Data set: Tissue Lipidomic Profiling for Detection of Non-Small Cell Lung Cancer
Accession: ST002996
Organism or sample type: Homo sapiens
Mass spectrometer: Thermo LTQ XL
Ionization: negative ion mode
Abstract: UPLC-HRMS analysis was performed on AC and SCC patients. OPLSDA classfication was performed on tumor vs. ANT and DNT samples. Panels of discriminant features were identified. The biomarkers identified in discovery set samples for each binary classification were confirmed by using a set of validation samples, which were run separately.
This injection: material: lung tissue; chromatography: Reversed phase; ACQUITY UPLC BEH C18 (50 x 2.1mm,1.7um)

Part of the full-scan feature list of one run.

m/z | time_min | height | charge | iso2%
488.340 | 0.92 | 7.4e4 | - | -
241.073 | 0.92 | 5.8e4 | - | -
191.057 | 0.92 | 5.2e4 | - | -
299.259 | 0.96 | 3.8e5 | - | -
362.238 | 0.96 | 3.3e5 | - | -
337.206 | 0.96 | 2.8e5 | - | -
590.347 | 0.96 | 2.3e5 | 1 | -
106.040 | 0.96 | 2.3e5 | - | -
551.261 | 0.96 | 2.0e5 | - | -
293.212 | 0.96 | 1.2e5 | - | -
225.041 | 0.96 | 6.6e4 | - | -
331.066 | 0.96 | 5.8e4 | - | -
185.082 | 0.96 | 5.7e4 | - | -
444.333 | 0.98 | 3.0e5 | 1 | -
577.277 | 0.98 | 2.2e5 | - | -
559.304 | 0.98 | 1.4e5 | - | -
466.124 | 0.98 | 1.3e5 | - | -
467.154 | 0.98 | 8.4e4 | - | -
308.984 | 0.98 | 6.8e4 | - | -
327.254 | 0.98 | 5.8e4 | - | -
229.036 | 0.98 | 4.9e4 | - | -
473.283 | 1.00 | 4.4e5 | 1 | -
868.577 | 1.00 | 4.2e5 | 1 | -
388.253 | 1.00 | 2.5e5 | - | -
381.232 | 1.00 | 2.3e5 | - | -
283.110 | 1.00 | 2.2e5 | - | -
269.212 | 1.00 | 2.0e5 | - | -
470.349 | 1.00 | 1.6e5 | - | -
120.055 | 1.00 | 1.4e5 | - | -
554.288 | 1.00 | 1.2e5 | - | -
593.251 | 1.00 | 8.0e4 | - | -
255.233 | 1.02 | 5.4e5 | 1 | -
121.039 | 1.02 | 5.3e5 | - | -
281.249 | 1.02 | 3.6e5 | 1 | -
502.296 | 1.02 | 2.9e5 | 1 | -
535.305 | 1.02 | 1.4e5 | - | -
144.102 | 1.02 | 1.4e5 | - | -
616.363 | 1.02 | 1.3e5 | - | -
694.336 | 1.02 | 1.2e5 | 1 | -
226.037 | 1.02 | 9.4e4 | - | -
